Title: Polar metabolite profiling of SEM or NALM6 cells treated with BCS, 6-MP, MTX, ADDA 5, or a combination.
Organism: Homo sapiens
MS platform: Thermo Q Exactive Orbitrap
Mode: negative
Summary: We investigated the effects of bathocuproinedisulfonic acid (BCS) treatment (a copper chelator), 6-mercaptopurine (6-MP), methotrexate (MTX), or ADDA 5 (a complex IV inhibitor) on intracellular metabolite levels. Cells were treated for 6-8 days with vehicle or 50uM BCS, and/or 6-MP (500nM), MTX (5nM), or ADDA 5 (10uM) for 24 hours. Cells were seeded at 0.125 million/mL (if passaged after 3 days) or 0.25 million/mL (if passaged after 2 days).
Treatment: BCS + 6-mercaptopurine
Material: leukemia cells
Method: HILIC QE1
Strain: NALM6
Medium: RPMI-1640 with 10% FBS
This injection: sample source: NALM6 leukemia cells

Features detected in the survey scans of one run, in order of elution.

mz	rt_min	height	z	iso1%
135.030	9.42	4.1e6	-	-
422.027	9.42	3.8e6	-	-
406.032	9.42	2.7e6	-	-
96.970	9.42	2.3e6	-	-
415.038	9.42	1.7e6	1	12
257.982	9.42	1.6e6	-	-
106.996	9.42	1.5e6	-	-
123.999	9.42	1.0e6	-	-
228.997	9.42	9.5e5	-	-
80.965	9.42	5.7e5	-	-
171.007	9.42	5.2e5	-	-
306.986	9.44	2.6e6	-	-
174.017	9.48	2.5e6	-	-
73.017	9.48	2.2e6	-	-
128.012	9.48	1.0e6	-	-
100.017	9.48	7.6e5	-	-
127.004	9.56	4.5e6	-	-
245.972	9.56	3.0e6	1	7
333.060	9.56	8.0e5	-	-
165.041	9.59	1.5e6	-	-
111.009	9.61	6.7e6	1	6
87.009	9.61	6.5e6	-	-
101.025	9.61	3.5e6	-	-
177.004	9.61	3.4e6	-	-
88.988	9.61	1.9e6	-	-
209.030	9.61	1.9e6	-	-
302.052	9.61	1.8e6	-	-
85.030	9.61	1.6e6	-	-
78.959	9.61	1.1e6	-	-
83.014	9.61	1.1e6	-	-
130.023	9.61	9.8e5	1	12
86.025	9.61	9.0e5	-	-
172.025	9.61	7.4e5	-	-
166.015	9.61	6.9e5	-	-
71.014	9.61	6.8e5	-	-
116.983	9.61	6.3e5	-	-
76.970	9.61	5.8e5	-	-
118.999	9.61	5.7e5	-	-
161.009	9.61	5.2e5	-	-
201.004	9.72	1.5e6	-	-
273.073	9.75	7.4e6	1	11
578.961	9.75	6.2e6	1	24
377.018	9.75	6.0e6	1	14
306.986	9.75	5.8e6	1	14
127.004	9.75	4.7e6	-	-
345.058	9.75	4.6e6	1	12
423.023	9.75	4.2e6	-	-
392.017	9.75	4.1e6	-	-
319.012	9.75	3.7e6	1	8
349.023	9.75	3.6e6	1	11
362.006	9.75	3.3e6	-	-
302.052	9.75	3.2e6	1	13
407.028	9.75	3.0e6	1	16
257.982	9.75	2.6e6	1	16
243.063	9.75	2.5e6	1	14
161.046	9.75	2.0e6	1	9
465.089	9.75	1.8e6	1	18
425.039	9.75	1.7e6	-	-
361.023	9.75	1.7e6	1	11
376.022	9.75	1.5e6	-	-
365.084	9.75	1.5e6	-	-
381.982	9.75	1.2e6	1	10
266.089	9.75	1.1e6	-	-
391.034	9.75	1.0e6	-	-
137.036	9.75	1.0e6	-	-
445.054	9.75	1.0e6	1	14
394.032	9.75	9.9e5	-	-
382.966	9.75	9.9e5	1	14
227.961	9.75	9.7e5	-	-
335.017	9.75	9.0e5	1	16
333.028	9.75	8.9e5	-	-
351.038	9.75	8.7e5	1	15
338.074	9.75	8.4e5	1	25
255.233	9.75	8.4e5	-	-
242.055	9.75	8.3e5	-	-
141.019	9.75	7.4e5	-	-
318.016	9.75	7.4e5	-	-
362.085	9.75	7.3e5	-	-
226.036	9.75	7.3e5	-	-
138.986	9.75	7.0e5	-	-
348.027	9.75	6.9e5	-	-
125.025	9.75	6.2e5	-	-
291.017	9.75	5.7e5	-	-
113.025	9.75	5.7e5	-	-
422.040	9.75	5.6e5	-	-
321.028	9.75	5.6e5	-	-
140.036	9.75	5.6e5	-	-
321.047	9.75	5.5e5	-	-
154.981	9.75	5.2e5	-	-
247.027	9.75	4.8e5	-	-
276.988	9.75	4.8e5	-	-
435.079	9.75	4.7e5	-	-
322.079	9.75	4.7e5	-	-
151.052	9.75	4.6e5	-	-
365.018	9.75	4.5e5	-	-
121.041	9.75	4.5e5	-	-
273.073	9.80	2.7e6	-	-
243.063	9.80	7.9e5	-	-
465.089	9.80	7.3e5	-	-
133.014	9.83	5.1e6	-	-
306.986	9.83	2.5e6	1	13
257.982	9.83	1.4e6	-	-
266.089	9.83	8.7e5	1	10
321.047	9.83	4.7e5	1	5
170.994	9.86	1.4e6	-	-
393.013	9.89	6.7e6	-	-
365.084	9.91	3.6e6	-	-
88.988	9.91	1.3e6	-	-
255.233	9.91	6.5e5	1	23
415.038	9.97	2.1e6	-	-
86.025	9.97	8.0e5	-	-
163.025	9.99	7.4e6	-	-
426.955	9.99	7.0e6	1	17
393.013	9.99	5.9e6	-	-
75.009	9.99	5.6e6	-	-
365.084	9.99	4.7e6	1	15
578.960	9.99	4.1e6	-	-
306.986	9.99	3.5e6	1	11
96.970	9.99	2.8e6	-	-
351.038	9.99	2.4e6	1	13
117.019	9.99	2.2e6	-	-
173.009	9.99	2.2e6	-	-
99.009	9.99	2.1e6	-	-
164.057	9.99	2.1e6	-	-
110.025	9.99	2.1e6	-	-
228.997	9.99	1.8e6	1	11
157.012	9.99	1.8e6	-	-
307.048	9.99	1.8e6	1	8
379.033	9.99	1.7e6	1	11
227.961	9.99	1.7e6	1	7
80.965	9.99	1.4e6	-	-
279.053	9.99	1.2e6	1	14
302.052	9.99	9.8e5	-	-
335.074	9.99	9.7e5	-	-
155.993	9.99	8.9e5	-	-
335.976	9.99	8.7e5	-	-
328.031	9.99	7.3e5	1	16
166.015	9.99	7.1e5	-	-
161.009	9.99	6.9e5	-	-
138.986	9.99	6.6e5	-	-
100.041	9.99	6.6e5	-	-
350.042	9.99	5.8e5	-	-
112.988	9.99	5.8e5	-	-
71.014	9.99	5.6e5	-	-
168.984	9.99	5.4e5	-	-
239.004	9.99	4.9e5	-	-
310.989	9.99	4.8e5	-	-
110.991	9.99	4.8e5	-	-
161.026	9.99	4.6e5	-	-
257.982	10.01	2.8e6	1	13
456.994	10.01	1.9e6	1	29
332.063	10.01	1.7e6	-	-
379.966	10.01	7.7e5	1	15
458.041	10.01	5.7e5	-	-
378.037	10.01	4.8e5	-	-
573.107	10.01	4.8e5	-	-
437.019	10.02	4.6e6	1	15
182.010	10.02	3.8e6	1	11
138.020	10.02	3.3e6	1	10
565.049	10.02	3.2e6	1	10
169.992	10.02	2.7e6	-	-
505.989	10.02	2.6e6	-	-
198.990	10.02	2.5e6	1	8
89.025	10.02	2.2e6	-	-
72.993	10.02	1.9e6	-	-
154.015	10.02	1.7e6	-	-
136.040	10.02	1.2e6	-	-
109.041	10.02	1.2e6	-	-
142.999	10.02	1.0e6	-	-
122.025	10.02	1.0e6	-	-
366.971	10.02	1.0e6	1	15
126.020	10.02	9.9e5	-	-
338.074	10.02	8.6e5	-	-
348.058	10.02	7.8e5	-	-
129.031	10.02	7.7e5	-	-
364.991	10.02	7.1e5	1	7
74.025	10.02	6.8e5	-	-
423.000	10.02	6.4e5	-	-
212.075	10.02	6.2e5	-	-
89.006	10.02	6.0e5	-	-
152.989	10.02	5.8e5	-	-
153.031	10.02	5.8e5	-	-
283.265	10.02	5.7e5	-	-
140.035	10.02	5.3e5	-	-
177.031	10.02	5.2e5	-	-
168.013	10.02	5.2e5	-	-
123.009	10.02	5.0e5	-	-
452.994	10.02	5.0e5	-	-
322.980	10.02	4.8e5	-	-
197.003	10.02	4.7e5	-	-
134.048	10.02	4.7e5	-	-
141.019	10.02	4.7e5	-	-
368.009	10.10	1.2e6	-	-
174.017	10.13	2.5e6	-	-
103.004	10.13	1.6e6	-	-
180.028	10.13	6.1e5	-	-
128.012	10.13	4.8e5	-	-
73.017	10.16	2.2e6	-	-
144.006	10.16	7.1e5	-	-
85.004	10.16	5.8e5	-	-
